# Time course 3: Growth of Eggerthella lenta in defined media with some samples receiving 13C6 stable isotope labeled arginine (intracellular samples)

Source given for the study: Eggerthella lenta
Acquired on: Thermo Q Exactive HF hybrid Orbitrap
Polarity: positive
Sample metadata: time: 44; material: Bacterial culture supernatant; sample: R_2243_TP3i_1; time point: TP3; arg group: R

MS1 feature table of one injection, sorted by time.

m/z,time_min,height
214.147,5.33,3.3e5
214.070,5.33,3.1e5
196.152,5.33,7.9e4
84.045,5.33,6.6e4
141.948,5.33,4.9e4
195.994,5.33,4.8e4
110.522,5.35,8.7e4
202.144,5.35,5.7e4
214.040,5.35,4.8e4
107.070,5.36,1.1e5
214.050,5.36,8.0e4
198.160,5.36,7.3e4
606.370,5.36,6.3e4
214.973,5.37,1.3e5
182.976,5.37,1.1e5
60.045,5.38,6.6e5
302.197,5.38,2.1e5
141.952,5.38,1.2e5
77.039,5.38,6.7e5
198.177,5.38,2.6e5
196.121,5.38,6.2e4
220.170,5.38,6.1e4
74.085,5.38,6.0e4
223.054,5.38,5.0e4
258.170,5.39,3.5e5
214.109,5.39,3.3e5
214.067,5.39,2.1e5
215.105,5.39,1.1e5
214.977,5.39,1.1e5
213.208,5.39,9.5e4
198.196,5.39,9.0e4
127.087,5.39,8.8e4
392.247,5.39,6.8e4
196.187,5.39,6.4e4
277.860,5.39,5.7e4
214.034,5.40,3.3e5
196.153,5.40,7.3e4
74.100,5.40,6.3e4
141.971,5.40,4.5e4
127.073,5.42,4.9e5
293.191,5.42,2.0e5
99.014,5.42,8.9e4
98.984,5.42,8.3e4
585.375,5.42,6.7e4
193.170,5.42,5.6e4
141.967,5.42,5.0e4
200.075,5.42,5.0e4
198.177,5.43,2.4e5
196.160,5.43,2.2e5
74.094,5.43,1.2e5
214.060,5.43,1.1e5
197.168,5.43,9.0e4
196.156,5.43,7.7e4
254.223,5.43,7.5e4
85.132,5.43,4.5e4
131.118,5.44,3.1e5
226.090,5.44,1.4e5
289.158,5.44,8.2e4
60.045,5.45,6.9e5
214.032,5.45,3.3e5
300.127,5.45,1.1e5
238.144,5.45,5.3e4
227.220,5.45,4.6e4
164.136,5.46,8.8e4
78.042,5.46,5.8e4
99.055,5.46,5.5e4
126.055,5.47,1.8e5
214.054,5.47,7.7e4
196.119,5.47,7.2e4
75.055,5.47,5.3e4
76.076,5.48,3.0e5
143.959,5.48,2.5e5
134.081,5.48,1.7e5
126.103,5.48,1.2e5
195.123,5.48,7.2e4
241.228,5.48,5.2e4
158.081,5.48,4.6e4
371.316,5.48,4.5e4
209.092,5.48,4.4e4
182.977,5.49,1.0e5
214.123,5.50,1.2e5
214.139,5.50,5.0e4
138.092,5.51,4.7e5
99.014,5.52,7.4e4
158.020,5.52,4.6e4
110.060,5.53,1.1e5
585.375,5.53,5.8e4
231.130,5.53,5.4e4
293.191,5.54,1.6e5
214.128,5.54,7.1e4
214.150,5.55,2.5e5
306.191,5.55,1.2e5
355.877,5.56,6.5e4
196.222,5.56,6.1e4
60.045,5.58,6.1e5
196.152,5.58,7.0e4
153.102,5.58,4.8e4
434.781,5.59,1.3e5
182.165,5.59,8.1e4
99.014,5.59,6.4e4
91.054,5.59,6.1e4
214.204,5.59,4.7e4
141.102,5.59,4.4e4
198.177,5.60,2.4e5
196.161,5.60,2.3e5
562.344,5.60,6.0e4
214.209,5.60,4.3e4
146.118,5.61,3.3e5
143.959,5.61,2.4e5
148.043,5.61,2.0e5
214.129,5.61,7.1e4
343.212,5.61,5.3e4
210.125,5.61,4.7e4
584.358,5.62,8.1e4
217.098,5.62,7.0e4
223.054,5.62,4.4e4
214.119,5.64,1.0e5
150.058,5.65,1.3e5
60.058,5.65,1.1e5
196.156,5.65,9.7e4
148.108,5.66,6.2e4
193.930,5.66,4.5e4
60.064,5.67,4.1e5
131.095,5.67,3.3e5
214.146,5.67,3.0e5
127.123,5.67,8.8e4
113.084,5.67,5.1e4
228.232,5.67,5.0e4
256.100,5.68,1.4e5
158.024,5.68,1.1e5
231.103,5.68,6.0e4
98.512,5.69,7.1e5
115.087,5.69,4.3e5
100.932,5.69,9.8e4
197.168,5.69,8.8e4
196.188,5.69,5.4e4
213.968,5.69,5.2e4
215.035,5.69,4.3e4
104.107,5.69,5.0e5
214.112,5.69,2.8e5
434.781,5.69,1.1e5
159.027,5.69,5.4e4
279.182,5.70,3.0e5
435.282,5.70,1.0e5
215.105,5.70,9.3e4
213.161,5.70,4.5e4
74.085,5.71,7.1e4
214.035,5.72,2.6e5
196.121,5.72,6.2e4
74.109,5.72,5.9e4
77.039,5.74,6.9e5
214.067,5.74,2.4e5
217.129,5.74,1.3e5
112.051,5.74,9.1e4
214.126,5.74,8.3e4
214.048,5.74,6.3e4
213.975,5.74,5.6e4
196.149,5.74,4.9e4
214.133,5.74,4.8e4
145.109,5.75,1.1e5
200.075,5.75,6.6e4
241.204,5.76,4.7e5
90.092,5.76,2.0e5
197.168,5.76,9.4e4
214.123,5.76,8.7e4
214.053,5.76,7.8e4
141.954,5.76,6.8e4
576.370,5.76,6.0e4
209.946,5.76,5.2e4
208.170,5.76,4.4e4
198.177,5.77,2.5e5
267.174,5.77,2.2e5
266.153,5.77,1.0e5
322.041,5.77,6.7e4
280.169,5.77,6.5e4
70.065,5.78,5.6e5
158.024,5.78,1.2e5
195.123,5.78,5.8e4
294.174,5.78,5.3e4
214.146,5.78,3.1e5
77.039,5.79,6.2e5
231.130,5.79,6.2e4
143.959,5.81,1.5e5
152.071,5.81,6.5e4
214.067,5.84,2.0e5
258.127,5.84,9.5e4
196.155,5.84,8.4e4
214.049,5.84,5.0e4
218.091,5.84,4.9e4
233.122,5.85,5.8e4
182.995,5.86,5.6e4
188.129,5.86,4.4e4
214.129,5.87,7.1e4
446.260,5.87,6.6e4
402.234,5.88,1.1e5
214.057,5.88,7.3e4
222.149,5.88,7.2e4
195.123,5.88,5.1e4
78.042,5.88,4.7e4
86.097,5.89,7.6e5
